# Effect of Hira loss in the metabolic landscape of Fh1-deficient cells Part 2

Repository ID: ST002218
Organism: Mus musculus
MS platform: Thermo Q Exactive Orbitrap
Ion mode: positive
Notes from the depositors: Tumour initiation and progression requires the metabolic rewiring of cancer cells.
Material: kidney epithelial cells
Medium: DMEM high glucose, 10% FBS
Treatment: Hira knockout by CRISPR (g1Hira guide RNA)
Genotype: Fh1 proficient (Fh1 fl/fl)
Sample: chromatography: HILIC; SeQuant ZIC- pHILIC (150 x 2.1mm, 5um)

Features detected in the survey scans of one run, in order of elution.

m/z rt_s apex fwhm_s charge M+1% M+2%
144.982 649 8.0e5 42 - - -
118.061 649 7.2e5 10 - - -
272.171 649 6.6e5 9 - - -
361.171 649 4.1e5 9 - - -
889.320 649 2.6e5 6 - - -
822.559 649 2.4e5 17 - - -
332.185 649 1.7e5 17 - - -
73.789 649 1.7e5 12 - - -
439.211 649 1.7e5 9 - - -
222.170 649 1.5e5 10 - - -
462.146 649 1.5e5 6 - - -
215.023 649 1.4e5 11 - - -
138.066 649 1.4e5 9 - - -
156.138 649 1.4e5 14 - - -
542.068 650 6.3e5 11 1 24 -
146.980 650 3.6e5 36 - - -
73.790 650 2.8e5 9 - - -
366.144 650 1.9e5 6 - - -
76.021 651 4.6e5 6 - - -
306.075 651 3.9e5 11 - - -
501.168 651 3.1e5 7 - - -
428.036 651 2.7e5 12 - - -
76.019 651 2.2e5 16 - - -
212.013 651 2.2e5 21 - - -
778.219 651 1.8e5 6 - - -
365.207 651 1.5e5 17 - - -
233.059 652 8.1e5 11 - - -
77.022 652 4.0e5 12 - - -
245.059 652 2.9e5 9 - - -
291.064 652 2.9e5 6 - - -
247.093 652 2.2e5 5 - - -
168.069 652 2.1e5 22 - - -
180.159 652 2.1e5 31 - - -
146.081 652 1.5e5 28 - - -
172.097 652 1.5e5 6 - - -
115.075 652 1.5e5 15 - - -
136.022 654 5.1e5 50 - - -
162.022 654 3.2e5 12 - - -
288.253 654 3.0e5 39 - - -
344.034 654 2.4e5 21 - - -
97.040 654 2.2e5 15 - - -
290.080 654 2.2e5 11 - - -
830.862 654 2.2e5 12 - - -
346.031 654 2.2e5 44 - - -
89.060 654 1.4e5 29 - - -
637.157 655 1.0e6 20 1 27 -
446.187 655 9.3e5 15 1 26 -
308.062 655 4.3e5 14 - - -
298.096 655 3.6e5 38 - - -
419.188 655 3.5e5 5 - - -
308.241 655 3.5e5 10 - - -
130.034 655 3.0e5 12 - - -
150.076 655 2.7e5 9 - - -
191.111 655 2.6e5 14 - - -
88.076 656 7.3e5 17 - - -
276.119 656 7.1e5 10 - - -
427.151 656 5.7e5 9 - - -
830.168 656 4.0e5 14 - - -
473.119 656 3.9e5 9 - - -
130.064 656 3.9e5 11 - - -
308.120 656 3.5e5 14 - - -
212.181 656 3.3e5 19 - - -
308.143 656 3.2e5 12 - - -
100.112 656 2.2e5 27 - - -
177.033 656 2.2e5 11 - - -
98.984 657 7.4e5 17 - - -
523.147 657 7.1e5 10 1 10 -
889.179 657 3.1e5 9 - - -
311.099 657 3.0e5 14 - - -
404.236 657 2.7e5 10 - - -
131.034 659 1.0e6 9 - - -
333.177 659 9.2e5 10 - - -
346.047 659 5.9e5 12 - - -
391.182 659 4.5e5 7 - - -
172.060 659 3.4e5 11 - - -
238.045 659 3.2e5 9 - - -
386.192 659 3.1e5 9 - - -
85.028 659 3.0e5 9 - - -
545.129 659 2.8e5 9 - - -
208.162 659 2.6e5 10 - - -
829.967 659 2.5e5 17 - - -
530.271 659 1.4e5 11 - - -
85.048 660 4.6e5 10 - - -
295.113 660 4.1e5 9 - - -
189.087 660 3.7e5 10 - - -
198.053 660 3.4e5 10 - - -
175.071 660 2.8e5 7 - - -
564.358 660 2.7e5 12 - - -
394.189 660 2.1e5 11 - - -
131.047 661 4.7e5 9 - - -
212.123 661 2.8e5 14 - - -
250.051 661 2.8e5 6 - - -
347.170 661 2.6e5 22 - - -
139.015 661 2.5e5 9 - - -
476.058 661 2.4e5 6 - - -
352.055 661 2.3e5 7 - - -
246.079 662 9.0e5 14 - - -
380.130 662 3.5e5 6 - - -
80.049 662 2.2e5 15 - - -
99.055 662 2.1e5 31 - - -
474.061 662 1.8e5 9 - - -
148.031 662 1.8e5 11 - - -
317.083 662 1.8e5 7 - - -
192.024 662 1.6e5 5 - - -
254.994 662 1.3e5 9 - - -
88.076 664 7.3e5 14 - - -
541.161 664 5.9e5 12 - - -
490.176 664 5.8e5 6 - - -
148.045 664 5.5e5 12 - - -
309.129 664 5.0e5 5 - - -
190.071 664 4.7e5 7 - - -
157.097 664 2.8e5 9 - - -
158.154 664 2.5e5 38 - - -
164.092 664 2.5e5 5 - - -
117.091 664 2.4e5 7 - - -
108.081 664 2.2e5 9 - - -
246.156 664 2.1e5 6 - - -
536.165 664 2.1e5 8 - - -
329.193 664 2.1e5 9 - - -
186.124 664 2.1e5 6 - - -
231.097 664 2.0e5 6 - - -
221.138 664 2.0e5 7 - - -
164.067 664 1.6e5 8 - - -
460.196 665 6.4e5 6 - - -
400.244 665 5.5e5 45 - - -
365.105 665 4.7e5 8 - - -
116.071 665 4.4e5 6 - - -
556.191 665 4.0e5 5 - - -
270.148 665 3.6e5 8 - - -
271.090 665 3.6e5 6 - - -
391.193 665 3.5e5 9 - - -
131.107 665 2.9e5 10 - - -
513.139 666 9.8e5 7 - - -
304.114 666 5.9e5 7 - - -
200.172 666 2.4e5 9 - - -
89.071 666 2.1e5 14 - - -
432.174 667 5.3e5 7 - - -
107.070 667 2.0e5 20 - - -
263.087 669 1.1e6 7 - - -
184.112 669 8.5e5 14 - - -
520.333 669 3.6e5 29 - - -
184.053 671 1.1e6 21 - - -
86.096 671 7.0e5 21 - - -
91.784 671 4.1e5 15 - - -
80.973 671 2.6e5 14 - - -
71.072 671 1.7e5 5 - - -
166.026 672 6.3e5 11 - - -
91.988 672 1.6e5 20 - - -
641.738 674 6.3e5 4 - - -
561.196 674 4.9e5 7 - - -
572.188 674 4.3e5 7 - - -
104.107 675 1.0e6 15 - - -
156.042 675 1.0e6 11 - - -
367.159 676 1.1e6 14 - - -
733.271 676 7.5e5 10 - - -
86.095 676 5.6e5 12 - - -
344.228 676 4.6e5 11 - - -
79.021 677 1.1e6 10 - - -
162.076 677 7.8e5 6 - - -
116.034 677 7.0e5 7 - - -
74.024 677 4.2e5 9 - - -
377.150 679 9.2e5 26 - - -
768.121 679 5.6e5 9 - - -
354.179 679 1.9e5 22 - - -
579.231 680 9.2e5 17 - - -
831.032 680 5.6e5 8 - - -
183.870 680 4.8e5 16 - - -
360.150 681 8.6e5 18 - - -
184.279 681 3.2e5 6 - - -
102.055 681 3.2e5 5 - - -
84.064 681 1.4e5 16 - - -
343.123 682 8.3e5 15 - - -
88.076 682 7.0e5 15 - - -
242.127 682 3.0e5 7 - - -
264.047 682 3.0e5 13 - - -
325.113 684 5.7e5 14 - - -
378.124 684 3.8e5 13 - - -
163.060 684 3.3e5 10 - - -
425.044 685 3.3e5 19 - - -
88.112 685 3.1e5 446 - - -
179.049 685 2.2e5 18 - - -
336.140 685 2.2e5 8 - - -
456.201 686 9.2e5 11 - - -
548.171 686 4.6e5 11 - - -
606.248 686 4.1e5 13 - - -
285.119 686 3.8e5 11 - - -
297.588 686 3.1e5 8 - - -
184.023 686 2.8e5 10 - - -
831.194 687 5.2e5 19 - - -
195.123 687 2.6e5 15 - - -
831.114 689 8.2e5 15 - - -
513.139 689 8.1e5 18 - - -
74.096 689 7.3e5 147 - - -
141.113 689 4.2e5 195 - - -
365.105 690 6.4e5 11 - - -
219.098 690 3.0e5 8 - - -
151.096 690 2.9e5 14 - - -
247.092 690 2.2e5 9 - - -
576.192 690 1.9e5 11 - - -
203.223 690 1.7e5 6 - - -
109.076 690 1.7e5 26 - - -
696.204 690 1.6e5 11 - - -
129.066 690 1.5e5 24 - - -
535.120 690 1.2e5 14 - - -
417.143 691 7.8e5 10 - - -
212.084 691 5.8e5 10 - - -
830.862 691 3.5e5 13 - - -
473.138 691 3.3e5 14 - - -
171.076 691 3.2e5 44 - - -
222.029 691 2.7e5 11 - - -
237.169 691 2.0e5 18 - - -
162.076 691 1.8e5 13 - - -
112.112 691 1.6e5 6 - - -
611.235 692 2.8e5 16 - - -
74.060 692 2.5e5 44 - - -
296.116 692 2.1e5 13 - - -
263.049 692 2.0e5 13 - - -
84.044 692 1.9e5 18 - - -
111.055 692 1.8e5 11 - - -
213.122 692 1.5e5 10 - - -
113.107 694 6.0e5 16 - - -
136.112 694 2.9e5 75 - - -
306.075 694 1.6e5 10 - - -
514.142 694 1.3e5 13 - - -
210.170 694 1.3e5 14 - - -
271.103 695 6.0e5 11 - - -
531.136 695 4.0e5 11 - - -
79.021 696 9.4e5 26 - - -
88.076 696 8.0e5 15 - - -
192.032 696 5.4e5 9 - - -
282.118 696 3.2e5 10 - - -
100.112 696 2.0e5 24 - - -
86.096 696 1.8e5 4 - - -
410.130 696 1.6e5 6 - - -
331.076 696 1.3e5 18 - - -
401.247 696 1.2e5 11 - - -
348.070 697 1.1e6 15 1 13 -
378.069 697 4.9e5 10 - - -
830.945 697 4.3e5 11 - - -
476.306 697 3.1e5 181 - - -
227.064 697 3.0e5 8 - - -
212.178 697 1.9e5 8 - - -
158.081 697 1.8e5 11 - - -
146.027 697 1.5e5 11 - - -
405.172 697 1.4e5 14 - - -
177.112 697 1.2e5 9 - - -
351.040 697 1.2e5 6 - - -
400.050 697 1.1e5 6 - - -
329.159 697 1.0e5 15 - - -
173.021 699 1.2e6 8 - - -
212.060 699 2.3e5 6 - - -
302.063 699 2.3e5 6 - - -
246.108 699 2.2e5 5 - - -
195.003 699 1.9e5 8 - - -
97.040 699 1.4e5 15 - - -
145.133 699 1.4e5 16 - - -
139.050 699 1.2e5 9 - - -
406.090 699 1.1e5 8 - - -
167.107 699 9.8e4 18 - - -
442.185 700 1.1e6 10 1 21 -
423.183 700 7.8e5 43 - - -
489.114 700 4.3e5 9 - - -
831.363 700 2.5e5 18 - - -
355.011 700 2.3e5 10 - - -
416.169 700 1.8e5 10 - - -
506.295 700 1.3e5 11 - - -
357.008 700 1.2e5 5 - - -
125.107 700 1.1e5 20 - - -
305.159 700 1.1e5 13 - - -
356.087 700 1.0e5 8 - - -
414.163 701 2.9e5 10 - - -
829.941 701 1.6e5 9 - - -
299.163 701 1.3e5 13 - - -
612.229 701 1.2e5 11 - - -
198.185 701 1.1e5 21 - - -
830.776 702 2.9e5 14 - - -
354.123 702 2.1e5 9 - - -
610.232 704 1.1e6 19 - - -
270.148 704 4.8e5 46 - - -
298.096 704 4.4e5 23 - - -
203.223 704 1.8e5 6 - - -
716.077 704 1.7e5 10 - - -
255.064 704 1.6e5 5 - - -
404.187 704 1.6e5 83 - - -
303.177 704 1.5e5 9 - - -
358.164 704 1.1e5 18 - - -
287.149 704 9.9e4 18 - - -
445.165 705 9.7e5 8 1 20 -
129.139 705 5.1e5 11 - - -
158.154 705 2.5e5 389 - - -
365.105 705 2.1e5 9 - - -
405.200 705 1.5e5 6 - - -
130.159 705 1.5e5 101 - - -
112.087 705 1.3e5 50 - - -
656.251 705 1.2e5 6 - - -
250.051 706 1.2e6 7 - - -
330.073 706 9.9e5 23 - - -
262.151 706 8.2e5 6 - - -
250.093 706 5.2e5 19 - - -
193.095 706 4.5e5 6 - - -
216.066 706 3.8e5 9 - - -
110.071 706 3.7e5 10 - - -
261.121 706 3.5e5 6 - - -
325.043 706 3.2e5 7 - - -
541.161 706 2.6e5 11 - - -
95.060 706 2.6e5 41 - - -
275.171 706 2.3e5 6 - - -
275.103 706 1.9e5 7 - - -
122.081 706 1.8e5 35 - - -
204.134 706 1.2e5 5 - - -
94.065 706 1.1e5 63 - - -
203.053 707 1.1e6 5 - - -
244.079 707 4.8e5 6 - - -
260.053 707 2.6e5 9 - - -
157.097 707 2.4e5 35 - - -
425.214 707 2.3e5 9 - - -
232.093 707 2.2e5 7 - - -
369.152 707 2.0e5 5 - - -
191.066 707 1.9e5 14 - - -
560.078 707 1.8e5 8 - - -
767.337 707 1.7e5 8 - - -
244.066 707 1.6e5 7 - - -
831.443 707 1.5e5 14 - - -
196.181 707 1.3e5 21 - - -
439.210 707 9.9e4 15 - - -
157.170 709 4.8e5 43 - - -
289.162 709 2.8e5 8 - - -
99.055 709 1.7e5 28 - - -
115.075 709 1.3e5 14 - - -
178.123 709 1.1e5 16 - - -
430.071 709 1.0e5 9 - - -
559.158 710 6.4e5 8 - - -
349.117 710 5.9e5 49 - - -
86.060 710 5.0e5 43 - - -
184.103 710 3.3e5 9 - - -
205.144 710 2.9e5 389 - - -
315.059 710 2.1e5 6 - - -
101.071 710 2.0e5 13 - - -
296.064 710 1.8e5 6 - - -
839.602 710 1.8e5 11 - - -
372.232 710 1.6e5 19 - - -
212.132 710 1.5e5 8 - - -
308.072 710 1.5e5 10 - - -
432.068 710 9.9e4 10 - - -
120.066 711 5.1e5 101 - - -
184.099 711 4.8e5 10 - - -
831.029 711 4.1e5 19 - - -
689.125 711 2.3e5 11 - - -
814.237 711 2.1e5 11 - - -
187.071 711 2.0e5 8 - - -
191.128 711 2.0e5 88 - - -
487.206 711 1.7e5 5 - - -
176.989 711 1.2e5 15 - - -
300.201 711 1.1e5 195 - - -
212.127 712 3.8e5 23 - - -
343.164 712 3.0e5 11 - - -
212.075 712 2.6e5 15 - - -
247.048 712 1.2e5 25 - - -
519.127 714 5.6e5 14 - - -
405.120 714 2.8e5 8 - - -
184.007 714 2.3e5 8 - - -
332.185 714 2.3e5 120 - - -
424.186 714 1.9e5 16 - - -
814.056 714 1.7e5 4 - - -
168.065 714 1.7e5 9 - - -
610.183 714 1.0e5 26 - - -
625.115 715 1.2e6 11 1 24 -
819.124 715 1.1e6 11 1 25 -
213.040 715 7.3e5 9 - - -
114.066 715 7.1e5 48 - - -
138.055 715 6.9e5 10 - - -
234.025 715 6.3e5 16 - - -
400.244 715 5.0e5 49 1 23 -
195.088 715 4.6e5 40 - - -
845.150 715 3.9e5 6 - - -
290.020 715 3.3e5 10 - - -
194.033 715 2.4e5 6 - - -
279.686 715 2.0e5 11 - - -
606.145 715 1.9e5 6 - - -
616.044 715 1.8e5 7 - - -
170.129 715 1.1e5 34 - - -
213.094 716 6.6e5 43 - - -
445.060 716 4.9e5 10 - - -
422.036 716 4.8e5 10 - - -
216.014 716 4.8e5 15 - - -
656.096 716 2.8e5 9 - - -
405.009 716 2.6e5 11 - - -
144.065 716 2.5e5 11 - - -
634.166 716 2.3e5 7 - - -
195.017 716 2.2e5 9 - - -
814.327 716 2.1e5 15 - - -
564.358 716 1.6e5 82 - - -
315.106 716 1.1e5 6 - - -
88.076 717 6.8e5 63 - - -
224.186 717 3.4e5 390 - - -
193.134 717 1.5e5 351 - - -
361.222 717 1.5e5 20 - - -
246.133 717 1.1e5 25 - - -
214.099 719 1.0e6 45 1 8 -
212.085 719 9.0e5 41 - - -
